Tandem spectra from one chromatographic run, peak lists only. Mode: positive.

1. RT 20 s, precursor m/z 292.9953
tall, 30-100%: m/z 154.9778, 172.9884, 214.9811, 232.9918

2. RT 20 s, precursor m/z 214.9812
short, 0-10%: m/z 101.0032, 157.9650
medium, 10-30%: m/z 214.9811
tall, 30-100%: m/z 154.9778, 172.9884

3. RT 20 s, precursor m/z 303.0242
short, 0-10%: m/z 146.9958, 155.0223
medium, 10-30%: m/z 137.0117, 183.0172
tall, 30-100%: m/z 165.0067, 225.0101

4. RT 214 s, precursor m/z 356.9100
tall, 30-100%: m/z 90.9767, 220.9348, 288.9220

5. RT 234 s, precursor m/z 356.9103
short, 0-10%: m/z 158.9640
tall, 30-100%: m/z 90.9767, 220.9348, 288.9219

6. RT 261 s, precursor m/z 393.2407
short, 0-10%: m/z 95.0854, 166.1668, 184.0732, 334.1674
medium, 10-30%: m/z 86.0318
tall, 30-100%: m/z 85.0285, 393.2411

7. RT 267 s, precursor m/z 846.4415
short, 0-10%: m/z 107.0857, 281.1383
medium, 10-30%: m/z 135.0804, 415.2114
tall, 30-100%: m/z 119.0856

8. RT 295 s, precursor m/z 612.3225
short, 0-10%: m/z 83.0858, 95.0857, 104.1070
tall, 30-100%: m/z 86.0966, 146.9818, 184.0733, 339.2895, 485.2641, 544.3375

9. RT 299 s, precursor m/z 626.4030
short, 0-10%: m/z 124.9997
medium, 10-30%: m/z 86.0966, 626.4036
tall, 30-100%: m/z 184.0733

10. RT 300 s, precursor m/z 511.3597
short, 0-10%: m/z 86.0966, 125.0000
medium, 10-30%: m/z 186.0777, 339.2896
tall, 30-100%: m/z 184.0733, 185.0769

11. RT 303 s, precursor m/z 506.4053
medium, 10-30%: m/z 132.1018
tall, 30-100%: m/z 104.1070, 506.4051

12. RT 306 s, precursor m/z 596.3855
short, 0-10%: m/z 124.9999, 469.3136
medium, 10-30%: m/z 86.0965, 596.3918
tall, 30-100%: m/z 184.0734

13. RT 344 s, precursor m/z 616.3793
short, 0-10%: m/z 124.9999, 146.9819
medium, 10-30%: m/z 86.0965, 433.3289, 557.3211, 616.3824
tall, 30-100%: m/z 184.0733

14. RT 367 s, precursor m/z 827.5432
short, 0-10%: m/z 185.0769, 612.4562
medium, 10-30%: m/z 827.5432
tall, 30-100%: m/z 86.0966, 184.0731, 644.4843, 768.4768

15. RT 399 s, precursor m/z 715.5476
short, 0-10%: m/z 125.0000
medium, 10-30%: m/z 146.9816
tall, 30-100%: m/z 86.0965, 184.0732, 532.4699, 656.4624

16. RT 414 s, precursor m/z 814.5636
short, 0-10%: m/z 124.9997, 146.9815, 631.5120, 814.5712
medium, 10-30%: m/z 86.0965, 755.5018
tall, 30-100%: m/z 184.0732

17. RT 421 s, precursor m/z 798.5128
short, 0-10%: m/z 124.9998, 146.9817
medium, 10-30%: m/z 86.0965, 798.5190
tall, 30-100%: m/z 184.0733, 615.4589, 739.4509

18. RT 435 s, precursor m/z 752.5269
short, 0-10%: m/z 95.0857, 124.9998, 547.4706
medium, 10-30%: m/z 569.4542, 693.4447, 752.5262
tall, 30-100%: m/z 86.0965, 146.9818, 184.0733

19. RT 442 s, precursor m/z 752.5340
short, 0-10%: m/z 124.9998, 547.4728, 693.4490
medium, 10-30%: m/z 86.0965, 146.9816, 569.4545
tall, 30-100%: m/z 184.0732

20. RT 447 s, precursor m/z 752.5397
short, 0-10%: m/z 569.4526, 693.4431
medium, 10-30%: m/z 86.0965, 146.9817
tall, 30-100%: m/z 184.0732

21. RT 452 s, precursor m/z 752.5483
short, 0-10%: m/z 125.0002, 569.4546, 693.4452
medium, 10-30%: m/z 86.0965, 146.9818, 182.1542
tall, 30-100%: m/z 184.0733

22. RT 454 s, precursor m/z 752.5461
short, 0-10%: m/z 125.0000, 182.1541, 569.4521, 693.4451
medium, 10-30%: m/z 86.0966, 146.9818
tall, 30-100%: m/z 184.0734

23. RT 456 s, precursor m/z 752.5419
short, 0-10%: m/z 124.9997, 569.4548, 693.4441
medium, 10-30%: m/z 86.0965, 146.9816
tall, 30-100%: m/z 184.0733

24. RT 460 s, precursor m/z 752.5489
short, 0-10%: m/z 125.0000, 569.4507, 693.4452
medium, 10-30%: m/z 86.0965, 146.9816, 182.1537
tall, 30-100%: m/z 184.0732

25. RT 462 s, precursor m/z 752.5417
short, 0-10%: m/z 124.9997, 182.1536, 569.4489, 693.4399
medium, 10-30%: m/z 86.0965, 146.9816
tall, 30-100%: m/z 184.0732

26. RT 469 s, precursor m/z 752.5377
short, 0-10%: m/z 125.0000, 693.4379
medium, 10-30%: m/z 86.0966, 146.9817, 569.4515
tall, 30-100%: m/z 184.0733

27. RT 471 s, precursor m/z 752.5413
short, 0-10%: m/z 124.9995, 569.4489, 693.4503, 752.5301
medium, 10-30%: m/z 86.0966, 146.9817
tall, 30-100%: m/z 184.0732

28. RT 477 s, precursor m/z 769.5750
short, 0-10%: m/z 124.9995, 329.2434
medium, 10-30%: m/z 86.0965, 185.0768
tall, 30-100%: m/z 184.0733, 769.5759

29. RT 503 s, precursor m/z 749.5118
short, 0-10%: m/z 124.9997, 146.9817, 185.0768
medium, 10-30%: m/z 283.2023, 749.5188
tall, 30-100%: m/z 86.0965, 184.0734, 566.4537, 690.4469

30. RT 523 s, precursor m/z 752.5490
short, 0-10%: m/z 124.9996, 146.9815, 752.5464
medium, 10-30%: m/z 86.0965, 569.4671, 693.4629
tall, 30-100%: m/z 184.0733

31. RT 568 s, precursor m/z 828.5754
short, 0-10%: m/z 125.0000, 305.9801
medium, 10-30%: m/z 86.0965, 146.9814, 645.5162, 828.5758
tall, 30-100%: m/z 184.0733, 769.5136

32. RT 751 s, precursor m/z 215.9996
tall, 30-100%: m/z 87.9771, 173.9886

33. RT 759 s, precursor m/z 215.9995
tall, 30-100%: m/z 87.9771, 173.9887

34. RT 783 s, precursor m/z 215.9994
tall, 30-100%: m/z 87.9770, 173.9886

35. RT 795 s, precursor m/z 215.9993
tall, 30-100%: m/z 87.9770, 173.9886

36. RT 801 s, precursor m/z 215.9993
tall, 30-100%: m/z 87.9770, 173.9886

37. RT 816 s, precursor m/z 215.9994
tall, 30-100%: m/z 87.9770, 173.9885

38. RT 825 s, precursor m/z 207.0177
short, 0-10%: m/z 116.9718, 124.0870, 156.9904, 165.9911
medium, 10-30%: m/z 148.0867, 149.0710, 165.1135, 166.0972, 184.0013, 189.1136, 190.0975
tall, 30-100%: m/z 115.9641, 133.9746

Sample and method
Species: Tunicata
Mass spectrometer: 6545 Q-TOF LC/MS
Study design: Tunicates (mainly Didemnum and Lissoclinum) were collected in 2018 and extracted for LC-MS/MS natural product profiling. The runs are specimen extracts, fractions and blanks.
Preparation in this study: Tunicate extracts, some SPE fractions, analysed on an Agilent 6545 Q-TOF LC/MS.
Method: Agilent 6545 Q-TOF LC/MS
Material: tunicate
Title: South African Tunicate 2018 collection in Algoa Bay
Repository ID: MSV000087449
